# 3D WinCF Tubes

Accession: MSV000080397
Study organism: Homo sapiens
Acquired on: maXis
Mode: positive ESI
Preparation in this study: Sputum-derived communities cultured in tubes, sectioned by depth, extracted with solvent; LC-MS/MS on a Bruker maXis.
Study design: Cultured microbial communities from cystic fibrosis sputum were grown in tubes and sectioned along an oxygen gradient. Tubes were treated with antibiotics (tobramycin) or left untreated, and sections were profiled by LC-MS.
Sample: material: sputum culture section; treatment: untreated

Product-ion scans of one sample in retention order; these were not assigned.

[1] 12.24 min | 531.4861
> 121.1147/28
> 159.0805/21
> 163.1428/20
> 184.8956/24
> 184.9786/31
> 197.1328/25
> 207.1169/20
> 209.1358/18
> 242.2968/17
> 243.1175/20
> 247.0573/21
> 254.0425/17
> 260.9869/27
> 295.1777/24
> 296.3156/23
> 299.2967/21
> 323.1818/21
> 324.9926/23
> 336.9881/18
> 347.3054/28
> 358.1205/19
> 460.9828/19
> 512.5281/24
> 513.5223/17
> 516.4097/17
> 528.5547/18
> 529.4589/19
> 531.4835/100

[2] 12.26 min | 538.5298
> 107.0834/10
> 123.0497/10
> 145.1149/8
> 148.0342/14
> 158.9652/9
> 183.1124/11
> 191.1448/12
> 207.1341/9
> 207.9589/13
> 227.0993/10
> 231.2462/10
> 233.0240/9
> 254.2516/13
> 264.2631/26
> 265.2688/12
> 280.2547/13
> 281.2946/28
> 282.2770/100
> 283.2545/12
> 283.2852/27
> 299.3022/9
> 300.3085/10
> 326.1259/10
> 336.3627/9
> 377.1727/21
> 503.3075/9
> 522.4531/10
> 536.5717/9

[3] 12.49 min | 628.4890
> 115.0836/9
> 117.0905/10
> 146.9840/10
> 156.1383/9
> 162.0504/10
> 169.1564/10
> 229.1411/11
> 235.9097/9
> 301.2741/10
> 314.2744/10
> 337.2859/10
> 348.3102/10
> 357.0531/10
> 359.1898/11
> 371.2204/12
> 388.8514/10
> 445.0875/10
> 453.3960/10
> 499.3732/10
> 560.4999/100
> 560.5756/11
> 561.5103/39
> 561.5641/11
> 562.5062/10
> 608.0479/10
> 612.5806/10
> 626.4789/11
> 626.6651/9

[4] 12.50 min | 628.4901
> 89.0806/8
> 125.1268/6
> 127.0868/8
> 132.9641/7
> 132.9871/7
> 135.0005/9
> 165.0884/8
> 185.0922/7
> 199.1251/8
> 224.9536/8
> 264.2663/8
> 284.2657/7
> 309.2831/6
> 313.2790/8
> 326.9809/7
> 337.2874/7
> 487.0255/8
> 521.1953/6
> 560.5002/100
> 560.5572/14
> 561.5050/37
> 561.7221/7
> 562.5139/22
> 564.3447/7
> 573.4384/7
> 607.5380/7
> 625.5734/7
> 626.6627/8

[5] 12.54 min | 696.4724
> 90.9722/6
> 101.0728/7
> 117.0881/9
> 118.0950/8
> 120.0776/6
> 158.0190/6
> 171.0826/8
> 184.0764/8
> 189.1080/7
> 199.1444/7
> 261.1664/6
> 309.2721/6
> 369.3502/6
> 398.7162/7
> 560.0782/7
> 560.4987/100
> 560.5757/12
> 561.0242/7
> 561.5007/42
> 562.5089/9
> 563.5413/7
> 572.4241/7
> 606.5771/8
> 632.5675/6
> 654.5943/7
> 692.5408/6
> 694.6260/26
> 694.7100/7

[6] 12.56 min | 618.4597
> 55.9464/7
> 60.0640/9
> 80.9461/9
> 129.9328/7
> 142.1180/8
> 156.9813/7
> 161.1278/9
> 173.0906/10
> 221.1208/7
> 227.1981/7
> 241.1037/7
> 242.2843/7
> 289.7345/9
> 307.2306/7
> 311.3033/8
> 346.2908/11
> 358.0713/15
> 411.2896/7
> 446.0688/9
> 452.3759/7
> 502.1706/12
> 513.0176/8
> 548.4072/8
> 560.5009/100
> 561.5013/50
> 574.3713/7
> 615.5750/16
> 616.5828/19

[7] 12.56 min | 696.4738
> 90.9742/7
> 120.0885/7
> 165.1572/7
> 200.1244/9
> 215.1637/8
> 239.2307/8
> 264.1304/6
> 309.2711/8
> 311.2897/8
> 325.7668/7
> 331.2070/7
> 421.3890/6
> 469.1057/7
> 475.2827/6
> 511.2946/7
> 559.9845/6
> 560.0410/8
> 560.5005/100
> 561.3364/7
> 561.5034/54
> 562.4985/8
> 563.5087/6
> 602.7745/6
> 618.6316/6
> 639.4894/6
> 674.0380/6
> 693.4257/6
> 693.5251/6

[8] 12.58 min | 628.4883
> 81.0701/4
> 87.0862/4
> 90.9729/7
> 158.9662/4
> 177.1127/4
> 189.0291/3
> 207.1799/3
> 233.1728/3
> 245.2267/3
> 256.9659/3
> 257.2432/3
> 314.2673/3
> 315.2831/3
> 324.2370/3
> 337.2839/4
> 356.3008/4
> 423.2238/3
> 452.2835/4
> 484.8609/3
> 560.1075/3
> 560.5009/100
> 561.5043/34
> 562.5089/17
> 564.5291/3
> 575.4988/4
> 579.7010/3
> 593.5042/3
> 613.5847/3

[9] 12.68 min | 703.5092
> 86.0927/15
> 136.1229/13
> 158.1265/13
> 175.0313/13
> 183.0531/14
> 184.0744/73
> 185.0748/15
> 185.1488/14
> 209.0810/14
> 253.0788/15
> 271.0794/16
> 327.2071/14
> 367.7656/15
> 390.1376/17
> 436.7803/13
> 479.2496/13
> 480.2577/16
> 489.8146/18
> 506.5052/14
> 560.4955/21
> 563.5085/15
> 570.3716/17
> 585.0587/14
> 591.3212/13
> 591.3835/24
> 647.4432/14
> 688.5919/16
> 703.5135/100

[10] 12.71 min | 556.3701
> 124.0838/52
> 133.0860/60
> 157.1283/44
> 177.1186/59
> 221.1415/59
> 225.2248/61
> 226.9516/59
> 232.0720/53
> 265.9654/53
> 291.2049/41
> 293.1281/41
> 300.2843/52
> 328.1968/46
> 328.2256/48
> 336.2585/45
> 352.8805/45
> 353.7025/51
> 355.0722/42
> 371.2238/41
> 395.1758/41
> 426.2221/44
> 438.1858/56
> 509.9920/50
> 524.0761/47
> 524.3082/63
> 539.7182/41
> 553.6074/47
> 554.5778/100

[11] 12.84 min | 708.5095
> 174.1488/12
> 177.1127/12
> 184.0735/27
> 208.8943/12
> 225.1055/13
> 261.2565/14
> 335.0784/12
> 371.1433/13
> 397.2808/13
> 439.1933/11
> 495.2681/24
> 496.2574/12
> 510.5724/16
> 551.3273/66
> 552.3402/21
> 552.4105/11
> 553.3604/15
> 587.5665/12
> 591.4976/20
> 607.3899/89
> 608.3935/38
> 609.4094/16
> 639.4874/13
> 662.3839/11
> 663.4528/100
> 664.4607/43
> 665.4619/12
> 705.5479/12

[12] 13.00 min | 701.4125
> 81.0683/13
> 90.9743/17
> 120.9660/14
> 131.0707/13
> 134.9336/20
> 184.0715/100
> 185.0757/17
> 185.1707/19
> 200.1250/14
> 223.0614/12
> 235.0588/15
> 253.0708/12
> 281.0474/15
> 309.1258/13
> 311.1387/16
> 312.3004/15
> 339.2874/12
> 369.3636/12
> 383.3673/14
> 386.3115/20
> 389.2513/18
> 441.0579/14
> 561.4929/15
> 591.4767/15
> 634.4999/14
> 681.4546/12
> 698.6341/14
> 701.4138/20

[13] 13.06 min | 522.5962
> 85.0977/14
> 95.0887/13
> 98.1072/16
> 98.9854/13
> 115.0814/16
> 124.0881/17
> 124.1214/12
> 158.9626/11
> 170.9657/16
> 171.1165/13
> 176.0585/13
> 181.0870/12
> 234.9700/13
> 249.0233/20
> 253.9283/15
> 264.2624/15
> 267.2833/11
> 277.0656/10
> 279.1541/13
> 279.1907/12
> 298.3469/15
> 325.1751/15
> 376.0846/13
> 429.2932/11
> 479.4218/10
> 485.3070/11
> 520.3602/11
> 522.5936/100

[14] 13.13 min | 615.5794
> 127.0958/19
> 141.0655/10
> 150.9288/9
> 158.9627/10
> 198.2285/10
> 256.2334/9
> 261.0672/12
> 261.1700/11
> 276.9368/9
> 279.9919/9
> 281.1040/10
> 283.2578/12
> 300.8498/10
> 313.2672/10
> 339.2947/11
> 340.2877/11
> 345.0087/9
> 383.9201/13
> 391.1360/10
> 400.4334/15
> 485.2811/15
> 525.5201/9
> 538.4033/10
> 553.2036/15
> 574.6387/10
> 613.4860/10
> 613.5631/12
> 615.5792/100

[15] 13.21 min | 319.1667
> 97.0468/10
> 107.0587/19
> 109.0964/10
> 146.0575/9
> 171.7855/8
> 173.0854/11
> 175.1051/12
> 176.1272/10
> 197.0825/11
> 198.1640/9
> 202.1576/12
> 212.1032/8
> 213.1142/15
> 214.1136/9
> 217.1453/9
> 225.1145/9
> 235.0950/9
> 235.1224/9
> 237.1146/31
> 237.1630/8
> 238.1206/12
> 260.1589/9
> 261.1137/9
> 263.0945/8
> 277.1373/11
> 278.1379/19
> 302.1519/10
> 319.1671/100

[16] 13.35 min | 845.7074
> 83.0851/15
> 138.0522/17
> 147.1089/14
> 168.0718/14
> 178.1614/14
> 184.0733/100
> 184.1140/15
> 208.0013/12
> 218.9178/11
> 264.2657/11
> 280.8934/11
> 321.2398/14
> 333.9871/11
> 352.2827/20
> 539.2139/14
> 547.6710/11
> 575.5573/13
> 602.5881/11
> 612.0722/14
> 661.6102/37
> 662.6042/24
> 663.6051/11
> 701.6144/12
> 704.6489/12
> 712.2219/11
> 757.4450/12
> 807.9926/54
> 845.7084/17

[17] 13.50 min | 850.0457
> 184.0710/7
> 185.0890/8
> 188.0786/7
> 378.8181/7
> 379.2632/7
> 501.2035/7
> 522.9108/7
> 534.8100/7
> 564.7777/9
> 566.7731/8
> 571.7863/7
> 576.5066/7
> 577.5093/7
> 584.7741/10
> 623.1726/9
> 669.7292/9
> 673.8304/7
> 699.8253/7
> 728.6390/7
> 765.0887/7
> 781.5951/7
> 784.0479/8
> 800.6214/7
> 807.8259/8
> 807.9977/100
> 808.1367/6
> 808.9978/27
> 850.0429/13

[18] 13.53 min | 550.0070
> 95.0091/10
> 113.9606/19
> 115.9581/100
> 124.9798/10
> 131.9777/13
> 133.9712/27
> 189.0941/13
> 202.0752/11
> 240.2675/10
> 246.9911/10
> 299.8499/12
> 342.8438/13
> 355.1951/12
> 360.8422/13
> 362.8827/19
> 365.9831/12
> 376.2689/15
> 395.4876/11
> 415.2775/9
> 424.9828/11
> 428.8724/13
> 443.9458/11
> 462.0449/10
> 464.9551/12
> 465.1994/10
> 510.5029/13
> 526.9909/13
> 527.4870/12

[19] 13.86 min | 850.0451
> 80.9481/8
> 133.9811/7
> 135.0070/6
> 221.0877/8
> 368.0393/5
> 399.7124/6
> 407.2590/7
> 421.2575/7
> 426.4303/5
> 502.7041/9
> 508.9856/5
> 549.8918/5
> 582.6030/6
> 583.9568/6
> 589.7982/5
> 644.7435/9
> 648.8384/5
> 649.2233/6
> 661.6356/5
> 670.7838/5
> 680.7519/5
> 806.2442/5
> 807.9955/100
> 808.2775/5
> 809.0031/17
> 809.9916/7
> 810.9981/6
> 850.0401/17

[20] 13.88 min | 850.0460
> 135.0023/6
> 176.0712/9
> 212.2659/13
> 223.0873/8
> 400.9373/7
> 450.8117/7
> 483.1928/9
> 516.7148/6
> 536.8757/10
> 564.7489/9
> 575.9048/8
> 583.6396/10
> 655.9835/9
> 658.9282/6
> 686.0731/8
> 686.8751/8
> 719.1611/7
> 721.6421/6
> 744.7160/7
> 768.9803/7
> 777.0772/8
> 807.5275/6
> 807.9997/100
> 808.0997/13
> 808.1699/6
> 809.0029/7
> 809.9933/8
> 850.0408/12
